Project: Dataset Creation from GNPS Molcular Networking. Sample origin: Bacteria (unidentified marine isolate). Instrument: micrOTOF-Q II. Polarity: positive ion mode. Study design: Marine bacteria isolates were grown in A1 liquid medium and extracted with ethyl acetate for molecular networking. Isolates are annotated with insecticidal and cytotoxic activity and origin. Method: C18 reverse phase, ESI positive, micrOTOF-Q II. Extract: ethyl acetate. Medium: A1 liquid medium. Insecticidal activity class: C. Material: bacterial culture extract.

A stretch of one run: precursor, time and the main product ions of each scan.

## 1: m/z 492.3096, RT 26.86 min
[105.0683]=12 [117.0890]=15 [128.0602]=6 [130.0412]=100 [248.0543]=9
[270.0168]=9 [271.2044]=52 [272.1969]=11 [298.2134]=8 [323.2323]=6
[357.1609]=7 [359.1601]=6 [407.2980]=8 [410.3129]=6 [413.3179]=6
[425.3008]=8 [459.3299]=7 [492.3140]=28

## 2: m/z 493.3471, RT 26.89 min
[107.1159]=2 [109.0942]=2 [117.0876]=8 [119.0793]=4 [122.0283]=2
[130.0388]=34 [131.0386]=3 [271.2102]=4 [317.1186]=2 [328.2610]=2
[357.1591]=2 [365.7384]=2 [409.3998]=2 [457.3775]=2 [475.3083]=2
[491.1425]=2 [491.3128]=13 [493.3483]=100

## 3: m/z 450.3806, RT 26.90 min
[95.0457]=36 [97.0596]=33 [132.0690]=27 [145.1304]=100 [265.1244]=29
[270.0357]=44 [280.0990]=32 [281.0394]=28 [285.2420]=29 [289.2279]=51
[306.0310]=28 [315.2923]=38 [353.3143]=29 [399.3047]=60 [432.2604]=38
[434.3934]=36 [436.2090]=33 [448.2909]=45

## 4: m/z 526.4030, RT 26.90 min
[103.0407]=77 [130.0378]=54 [135.1152]=13 [279.1319]=20 [283.1778]=27
[301.2652]=21 [302.2736]=19 [315.2833]=13 [327.1934]=49 [341.1823]=48
[483.3701]=42 [508.3558]=20 [509.3836]=100 [510.3923]=26 [523.4114]=13
[524.2919]=25 [524.5635]=29 [526.3977]=65

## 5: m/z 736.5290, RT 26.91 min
[121.0640]=3 [133.0858]=3 [261.2172]=3 [305.2455]=4 [338.1015]=3
[349.2707]=5 [354.2123]=2 [393.2881]=3 [397.2582]=2 [415.2342]=2
[493.3369]=2 [579.3123]=2 [582.3456]=2 [718.4922]=2 [719.4937]=27
[720.4998]=15 [721.4926]=2 [736.5206]=100

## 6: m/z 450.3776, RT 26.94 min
[91.0471]=9 [103.0673]=7 [109.0960]=7 [111.0887]=7 [145.1219]=100
[146.1314]=9 [283.1982]=6 [289.2722]=6 [317.1534]=7 [339.2143]=8
[361.2903]=9 [388.1866]=7 [396.2399]=6 [405.1242]=6 [417.3016]=6
[433.3373]=13 [434.3445]=11 [441.3271]=6

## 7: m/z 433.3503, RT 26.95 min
[126.0926]=34 [146.0572]=32 [277.2229]=28 [301.1365]=45 [306.1219]=35
[308.2442]=52 [311.2836]=32 [329.2486]=33 [336.2744]=28 [380.3123]=32
[381.3100]=60 [393.3076]=43 [395.3148]=28 [399.2581]=41 [414.3080]=37
[415.2475]=100 [415.4105]=34 [431.3041]=61

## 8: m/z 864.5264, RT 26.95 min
[97.0599]=15 [105.0716]=100 [106.0700]=55 [270.0487]=26 [290.2540]=13
[301.1440]=14 [342.1535]=13 [390.2800]=13 [424.4653]=19 [466.3044]=14
[467.2994]=17 [523.2570]=16 [639.3200]=14 [743.6228]=15 [744.4238]=19
[847.5257]=16 [848.4987]=21 [849.5191]=34

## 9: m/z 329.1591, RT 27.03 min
[126.0965]=85 [142.0461]=27 [185.0721]=96 [245.2160]=23 [278.2408]=56
[287.2039]=67 [293.8883]=19 [314.2382]=87 [326.9403]=56 [327.2175]=100
[327.3868]=62

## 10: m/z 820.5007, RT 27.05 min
[105.0684]=100 [106.0711]=17 [329.1767]=22 [330.1751]=12 [361.2379]=12
[373.2045]=12 [403.2314]=33 [421.2986]=20 [423.3025]=39 [425.2159]=28
[654.3899]=12 [699.3983]=17 [700.4034]=16 [702.4083]=12 [803.4650]=12
[804.4630]=36 [805.4729]=12 [820.4958]=56

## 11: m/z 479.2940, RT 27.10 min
[91.0488]=4 [109.1039]=6 [122.0635]=4 [263.1772]=6 [279.1751]=5
[281.1889]=14 [282.1924]=6 [299.1945]=7 [305.1950]=9 [323.1944]=8
[425.2556]=5 [426.2470]=7 [443.2671]=19 [444.2639]=9 [461.2758]=45
[462.2780]=12 [477.3153]=59 [479.2932]=100

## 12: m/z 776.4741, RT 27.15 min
[105.0676]=100 [106.0720]=17 [313.1864]=6 [327.1844]=8 [328.1749]=5
[329.1974]=9 [477.2900]=5 [501.2661]=40 [502.2813]=6 [551.3086]=8
[551.4578]=5 [655.3812]=54 [656.3950]=22 [657.3784]=8 [759.4509]=27
[760.4518]=29 [761.4438]=7 [776.4743]=63

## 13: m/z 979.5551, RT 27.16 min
[501.2703]=100 [502.2766]=85 [503.2704]=16

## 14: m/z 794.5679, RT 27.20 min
[121.0720]=8 [291.2253]=8 [316.1187]=20 [317.1183]=10 [318.1135]=9
[373.2734]=7 [424.3001]=15 [437.3046]=7 [501.2687]=44 [517.2545]=9
[523.2423]=25 [524.2556]=16 [643.3649]=9 [654.8422]=8 [701.4885]=15
[777.5499]=11 [778.5127]=10 [794.5585]=100

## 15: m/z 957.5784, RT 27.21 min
[282.1993]=8 [284.2111]=6 [324.2058]=8 [327.1841]=6 [371.2453]=6
[426.2355]=11 [445.2582]=9 [461.2514]=5 [479.2934]=100 [480.2961]=78
[481.2949]=30 [501.2580]=16 [501.3800]=9 [502.3792]=7 [519.2770]=6
[523.2548]=18 [533.9498]=6 [663.3406]=10

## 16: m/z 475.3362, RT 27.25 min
[107.0810]=1 [119.0795]=1 [291.2385]=2 [292.2325]=3 [312.1777]=1
[456.3339]=2 [457.3369]=2 [461.2777]=1 [473.3452]=26 [473.7010]=1
[475.3366]=100

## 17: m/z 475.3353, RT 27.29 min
[292.2332]=3 [473.3439]=77 [475.3389]=100

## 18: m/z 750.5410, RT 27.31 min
[270.0280]=5 [271.2205]=3 [277.1507]=3 [291.2303]=5 [336.2418]=2
[409.3232]=3 [425.2132]=3 [501.3836]=31 [502.3931]=18 [503.2739]=3
[503.3768]=4 [599.4059]=4 [657.4476]=14 [658.4752]=3 [733.5040]=20
[734.4955]=8 [747.5659]=3 [750.5310]=100

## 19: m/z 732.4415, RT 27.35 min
[105.0691]=100 [130.0358]=15 [329.1869]=15 [425.2158]=5 [466.4583]=6
[484.4871]=6 [485.3173]=4 [507.2920]=58 [508.2987]=9 [591.5261]=6
[611.3596]=83 [612.3506]=35 [613.3642]=10 [715.4219]=59 [716.4194]=26
[717.4260]=9 [730.6077]=5 [732.4440]=85

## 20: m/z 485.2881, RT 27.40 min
[91.0515]=23 [100.0777]=9 [102.0707]=10 [104.0588]=22 [133.0959]=31
[240.1414]=10 [283.1921]=15 [292.2306]=11 [299.0399]=12 [301.1447]=13
[302.1374]=13 [403.3709]=10 [424.2129]=9 [449.3778]=14 [466.3199]=12
[466.4591]=100 [467.4597]=46 [483.4732]=12

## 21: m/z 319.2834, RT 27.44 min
[89.0159]=10 [105.0665]=47 [107.0677]=80 [113.0923]=47 [117.0698]=31
[275.1663]=27 [276.8757]=47 [302.1212]=25 [304.2656]=25 [316.1346]=31
[317.1109]=100

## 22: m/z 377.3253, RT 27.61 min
[96.0745]=34 [105.0373]=37 [108.0466]=50 [108.1107]=30 [111.1284]=52
[133.0912]=39 [277.8287]=14 [303.1866]=45 [327.9892]=49 [334.3084]=28
[338.2908]=40 [339.2868]=28 [341.2423]=32 [344.1622]=36 [362.8201]=13
[363.3026]=49 [375.2240]=52 [375.3183]=100

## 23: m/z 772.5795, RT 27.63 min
[157.1226]=9 [291.2074]=8 [331.2591]=11 [349.2654]=5 [350.2558]=5
[374.2889]=6 [421.2659]=5 [423.3123]=20 [425.3011]=7 [432.1946]=5
[443.1748]=5 [477.2122]=5 [545.5520]=5 [639.4615]=5 [755.5538]=11
[756.5472]=7 [765.8030]=17 [772.5703]=100

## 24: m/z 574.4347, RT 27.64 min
[107.0785]=10 [269.1913]=12 [270.0298]=16 [292.2167]=8 [297.2421]=100
[298.1989]=8 [301.1405]=10 [305.2454]=15 [331.2617]=13 [335.2614]=22
[355.2086]=25 [423.3165]=12 [479.3998]=24 [496.4155]=19 [555.4148]=11
[557.4026]=33 [558.4001]=17 [574.4373]=23

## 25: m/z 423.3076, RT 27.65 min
[110.1021]=1 [112.0180]=1 [124.0739]=1 [204.9908]=1 [262.0833]=1
[275.2097]=1 [280.2210]=1 [281.0219]=1 [309.2043]=1 [310.1264]=1
[337.3522]=1 [365.1907]=1 [369.1568]=1 [403.3475]=1 [407.3425]=1
[408.3177]=1 [421.2872]=2 [423.3063]=100

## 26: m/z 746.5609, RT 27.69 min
[105.0632]=4 [133.0924]=8 [270.0295]=7 [353.2248]=5 [423.3074]=11
[425.2192]=5 [439.2863]=8 [483.2675]=8 [501.2926]=5 [502.2704]=5
[503.3024]=7 [547.3334]=37 [548.3392]=12 [657.4718]=5 [729.5234]=6
[743.6411]=4 [744.3587]=6 [746.5623]=100

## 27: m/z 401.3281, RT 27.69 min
[91.0530]=10 [96.0870]=7 [98.9726]=9 [105.0670]=9 [109.0972]=9
[121.1042]=17 [259.2063]=13 [268.1378]=7 [273.2132]=7 [277.2169]=87
[278.2144]=28 [295.2257]=100 [296.2251]=28 [347.2898]=16 [365.2997]=59
[366.3047]=23 [367.3025]=8 [399.3151]=58

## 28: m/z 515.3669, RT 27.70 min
[105.0659]=10 [107.0818]=5 [115.0522]=3 [121.0633]=4 [270.0358]=12
[288.1653]=4 [305.2534]=5 [311.2124]=4 [349.3294]=4 [355.2214]=6
[359.2216]=8 [360.1975]=4 [441.3631]=4 [460.4091]=4 [481.3516]=4
[499.3597]=15 [512.5204]=4 [515.3687]=100

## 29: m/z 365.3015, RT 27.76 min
[110.0562]=22 [113.0147]=17 [119.0874]=29 [224.2486]=6 [275.8572]=12
[277.1324]=7 [277.2051]=13 [278.2778]=24 [293.9998]=6 [295.0681]=6
[295.2244]=100 [296.2431]=12 [331.2440]=15 [336.8902]=16 [349.3017]=7
[350.2746]=18 [363.7028]=10 [365.2981]=78

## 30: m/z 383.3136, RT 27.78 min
[95.0814]=16 [105.0298]=12 [107.0576]=12 [109.0914]=15 [115.0931]=15
[267.1141]=15 [273.0349]=15 [274.0249]=15 [277.2113]=100 [278.2187]=21
[291.2154]=21 [295.2224]=24 [296.2338]=18 [311.1944]=16 [324.3133]=13
[330.2805]=12 [349.3114]=21 [381.2420]=12

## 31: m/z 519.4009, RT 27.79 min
[117.0899]=5 [270.0766]=11 [288.0878]=17 [289.0904]=2 [291.2159]=2
[292.2101]=1 [300.0764]=1 [330.1276]=3 [344.0750]=6 [349.2471]=2
[359.2156]=2 [404.1247]=4 [425.3015]=1 [459.2769]=2 [483.3530]=2
[500.3781]=1 [517.3788]=7 [519.3988]=100

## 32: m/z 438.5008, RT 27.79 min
[110.0991]=1 [121.0654]=1 [130.0613]=1 [173.9625]=1 [270.3055]=1
[297.2330]=2 [324.0809]=6 [326.3680]=1 [327.1815]=1 [357.1504]=3
[358.1617]=1 [364.3020]=1 [378.3282]=1 [405.2015]=1 [421.3495]=3
[434.2971]=1 [436.4663]=1 [438.5008]=100

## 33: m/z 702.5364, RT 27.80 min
[121.0698]=4 [270.0391]=4 [283.1725]=4 [385.1748]=4 [386.1615]=4
[397.2378]=5 [429.2330]=5 [455.3182]=3 [460.2967]=3 [503.3059]=84
[504.3056]=27 [505.3115]=4 [613.4246]=8 [685.5129]=8 [686.5029]=7
[687.5099]=4 [689.4826]=9 [702.5355]=100

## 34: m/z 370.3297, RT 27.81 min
[106.0819]=15 [309.2819]=11 [325.3322]=3 [329.1723]=4 [335.2756]=3
[368.4203]=100 [370.3342]=21

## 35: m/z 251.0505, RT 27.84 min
[47.0247]=54 [95.0758]=48 [101.0036]=74 [112.0459]=100 [112.9105]=42
[113.0313]=66 [115.9506]=98 [118.8550]=16 [131.0387]=76 [139.0035]=74
[152.0577]=54

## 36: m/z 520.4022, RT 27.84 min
[115.0775]=10 [117.0871]=23 [270.0735]=76 [271.0764]=11 [288.0871]=100
[289.0798]=12 [298.3469]=10 [300.0756]=10 [330.1247]=17 [344.0785]=13
[349.2537]=10 [374.1210]=12 [386.1129]=13 [404.1358]=29 [407.3039]=12
[517.3889]=11 [518.4544]=15 [520.4025]=77

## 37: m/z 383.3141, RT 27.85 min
[107.0399]=24 [109.1071]=27 [121.0924]=25 [130.0671]=23 [167.1441]=24
[273.0280]=51 [277.2122]=33 [291.2396]=41 [295.2200]=100 [296.2221]=42
[349.3045]=40 [363.3208]=24 [365.2938]=38 [365.3492]=40 [366.2639]=25
[368.2187]=23 [381.2507]=30 [381.3429]=68

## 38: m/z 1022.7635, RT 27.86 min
[117.0820]=7 [307.2563]=4 [326.1859]=4 [349.2602]=5 [379.9354]=4
[387.2690]=4 [407.3006]=9 [423.3100]=7 [424.2955]=8 [465.0540]=4
[465.3149]=5 [581.4396]=5 [672.3579]=5 [697.3055]=4 [794.5362]=4
[960.9492]=4 [1006.7614]=5 [1022.7682]=100

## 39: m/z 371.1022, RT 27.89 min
[101.0598]=16 [106.0881]=22 [107.1130]=8 [277.2541]=9 [283.2687]=9
[285.0034]=12 [299.0568]=11 [309.2729]=8 [327.2296]=10 [329.1820]=17
[335.3129]=8 [337.2971]=14 [351.2380]=8 [351.3595]=8 [355.2452]=13
[368.4285]=18 [369.2827]=24 [369.4252]=100

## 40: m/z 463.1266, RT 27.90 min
[107.0874]=36 [123.1098]=25 [270.0122]=31 [281.0522]=43 [282.0489]=25
[283.0310]=25 [284.0370]=21 [285.0078]=43 [299.0582]=100 [300.0624]=34
[355.0730]=94 [356.0737]=21 [357.1312]=20 [371.1049]=36 [421.3444]=26
[427.2790]=33 [427.3914]=22 [428.3046]=42

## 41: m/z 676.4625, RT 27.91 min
[95.0819]=9 [108.0808]=6 [117.0761]=7 [130.0526]=7 [132.0988]=5
[247.2011]=6 [271.0289]=7 [326.2968]=5 [338.1621]=5 [355.2757]=5
[423.3156]=7 [520.3436]=7 [542.1609]=18 [644.4144]=7 [673.3610]=11
[673.5123]=6 [674.5659]=5 [676.4567]=100

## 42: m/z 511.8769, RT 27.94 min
[107.0802]=34 [110.0612]=37 [112.0818]=37 [147.1092]=31 [163.0479]=36
[291.2252]=35 [307.2713]=37 [357.1411]=43 [373.1176]=87 [375.2889]=41
[444.0136]=32 [457.3561]=100 [469.3311]=37 [477.4038]=41 [509.1843]=42
[509.2995]=39 [509.5256]=67 [510.3458]=83

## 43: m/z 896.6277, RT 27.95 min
[117.0895]=51 [262.2296]=34 [277.2105]=44 [337.7235]=48 [423.3021]=100
[424.3400]=46 [425.3251]=35 [451.3941]=45 [479.2092]=41 [523.2028]=36
[524.4510]=43 [534.3835]=34 [558.4176]=37 [676.4834]=37 [715.5209]=35
[718.1581]=39 [874.2818]=39 [882.0940]=47

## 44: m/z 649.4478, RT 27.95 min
[130.0426]=13 [270.0265]=4 [305.2330]=4 [307.1444]=4 [309.2832]=7
[336.1595]=7 [337.1886]=4 [338.0929]=11 [365.1712]=7 [376.1976]=6
[527.3848]=17 [528.4013]=8 [536.3149]=5 [632.4324]=4 [646.4547]=5
[646.8918]=4 [647.3439]=100 [649.4443]=62

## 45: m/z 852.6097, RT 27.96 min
[101.0591]=51 [119.0426]=31 [210.2140]=32 [292.2185]=38 [293.0482]=51
[309.1705]=48 [338.2216]=31 [379.3185]=43 [389.2363]=34 [390.0966]=33
[426.2515]=34 [514.1495]=31 [519.3979]=43 [542.1650]=47 [543.1802]=100
[789.4138]=48 [814.2611]=34 [852.5974]=59

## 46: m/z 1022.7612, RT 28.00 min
[97.0621]=4 [117.0867]=16 [157.1182]=3 [262.1231]=3 [291.2266]=5
[296.2321]=3 [305.0771]=3 [339.3430]=3 [423.3145]=11 [465.3655]=3
[519.4155]=4 [541.2633]=3 [543.3817]=3 [685.3625]=3 [838.5127]=3
[1005.7677]=5 [1006.7751]=6 [1022.7560]=100

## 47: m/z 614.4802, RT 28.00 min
[121.0651]=6 [133.0910]=9 [273.2183]=5 [289.2564]=6 [291.2302]=25
[301.1435]=5 [313.1953]=6 [317.2371]=5 [327.1936]=5 [371.2235]=13
[379.2911]=5 [399.2345]=18 [415.2545]=100 [416.2567]=23 [525.3764]=24
[597.4622]=13 [601.4330]=24 [614.4795]=40

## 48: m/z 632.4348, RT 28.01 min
[107.0867]=7 [270.0336]=7 [291.2321]=6 [301.1392]=8 [307.2643]=7
[324.0897]=5 [356.0875]=5 [377.1634]=5 [407.3733]=5 [429.3961]=5
[458.1188]=5 [519.3187]=7 [573.3690]=6 [599.3671]=5 [613.4425]=12
[615.3981]=12 [630.5633]=7 [632.4337]=100

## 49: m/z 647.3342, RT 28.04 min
[103.0343]=3 [130.0392]=4 [305.2297]=3 [308.2569]=2 [309.2626]=3
[312.1815]=2 [335.1566]=3 [358.1648]=2 [385.2276]=2 [481.7902]=2
[483.3519]=3 [527.3916]=10 [528.4008]=4 [568.3861]=3 [629.4670]=2
[644.4605]=2 [645.4520]=4 [647.3413]=100

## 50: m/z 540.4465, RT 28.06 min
[103.0348]=19 [141.1160]=9 [268.2924]=10 [270.0309]=14 [284.2588]=8
[292.0554]=95 [298.2780]=8 [341.1705]=13 [369.2159]=8 [373.1206]=7
[426.1144]=42 [457.0583]=9 [501.2976]=9 [523.4182]=10 [524.4114]=8
[537.5777]=41 [538.3703]=11 [538.5872]=100

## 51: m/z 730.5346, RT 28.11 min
[255.2220]=51 [256.2331]=10 [270.0242]=9 [283.2530]=6 [307.2596]=6
[309.2079]=6 [317.1263]=5 [321.2332]=5 [338.0906]=5 [353.2740]=5
[373.1422]=6 [387.2888]=7 [425.2009]=5 [431.6827]=6 [713.5084]=53
[714.5186]=24 [728.4565]=6 [730.5305]=100

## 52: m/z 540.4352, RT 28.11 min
[95.0781]=4 [125.1244]=4 [170.9693]=5 [264.0767]=6 [270.0305]=6
[271.1223]=4 [292.0557]=63 [310.0722]=10 [327.1956]=6 [426.1132]=34
[497.3274]=5 [501.2546]=11 [525.3907]=7 [537.5753]=31 [538.3019]=6
[538.3943]=8 [538.5876]=100 [538.7469]=6

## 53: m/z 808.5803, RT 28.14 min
[89.0518]=10 [280.1547]=10 [291.1851]=9 [335.2732]=10 [361.2354]=10
[366.1062]=11 [423.3597]=11 [485.2498]=10 [495.1385]=9 [497.0829]=9
[532.3207]=9 [563.3837]=10 [657.4412]=11 [658.4736]=21 [662.3998]=10
[730.5031]=9 [792.5578]=39 [808.5782]=100

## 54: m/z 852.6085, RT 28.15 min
[102.0916]=22 [122.0963]=25 [130.0843]=25 [135.0868]=30 [291.2323]=30
[292.0551]=65 [316.1121]=39 [352.2092]=23 [373.0969]=27 [379.1630]=29
[421.7495]=24 [424.3045]=31 [427.3125]=24 [542.1648]=100 [623.5098]=24
[736.7928]=22 [835.5275]=22 [836.5851]=53

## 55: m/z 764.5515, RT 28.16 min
[133.0761]=7 [279.1703]=6 [285.9939]=6 [291.2189]=14 [295.6867]=6
[307.1792]=7 [323.1802]=6 [357.1382]=10 [424.3154]=6 [427.3739]=6
[457.0592]=6 [569.0971]=7 [613.4193]=14 [614.4299]=7 [747.5430]=15
[748.5187]=12 [762.5630]=6 [764.5507]=100

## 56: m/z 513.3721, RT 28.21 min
[105.0644]=27 [106.0849]=34 [107.0943]=32 [109.0893]=52 [267.1586]=40
[269.2110]=30 [289.2792]=43 [291.2362]=50 [301.2741]=27 [327.1914]=42
[353.2285]=40 [357.1423]=46 [365.3720]=29 [375.1260]=29 [478.3877]=32
[510.5583]=82 [511.3578]=37 [511.5570]=100

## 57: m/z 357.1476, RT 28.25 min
[95.0834]=7 [96.0395]=4 [110.1062]=3 [134.0951]=3 [135.1153]=4
[270.0478]=4 [281.2428]=3 [285.1450]=3 [293.2984]=3 [304.2420]=4
[318.2020]=3 [321.2776]=18 [322.2721]=4 [323.2842]=3 [338.3386]=3
[339.2953]=7 [355.2788]=32 [357.1439]=100

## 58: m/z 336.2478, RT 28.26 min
[105.0677]=9 [107.0435]=13 [109.0969]=18 [135.1144]=9 [259.2390]=3
[290.9987]=5 [293.0189]=7 [294.2035]=23 [295.1925]=12 [334.2814]=8
[334.6899]=3 [336.2514]=100

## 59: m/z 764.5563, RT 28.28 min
[279.1935]=2 [291.2323]=6 [357.1423]=4 [358.1405]=4 [424.2869]=4
[467.3261]=2 [487.3064]=2 [555.3975]=3 [613.4312]=12 [614.4325]=4
[629.0772]=2 [672.4651]=4 [673.4598]=3 [747.5355]=13 [748.5440]=4
[749.5935]=3 [762.6008]=3 [764.5498]=100

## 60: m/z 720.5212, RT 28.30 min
[91.0488]=4 [133.0838]=7 [291.2370]=8 [296.2782]=5 [298.7347]=6
[328.7801]=5 [336.2651]=5 [353.1996]=7 [357.1984]=5 [423.3133]=10
[443.2671]=5 [569.3890]=6 [622.4201]=5 [703.5062]=12 [704.4998]=8
[718.3465]=5 [718.4734]=6 [720.5255]=100
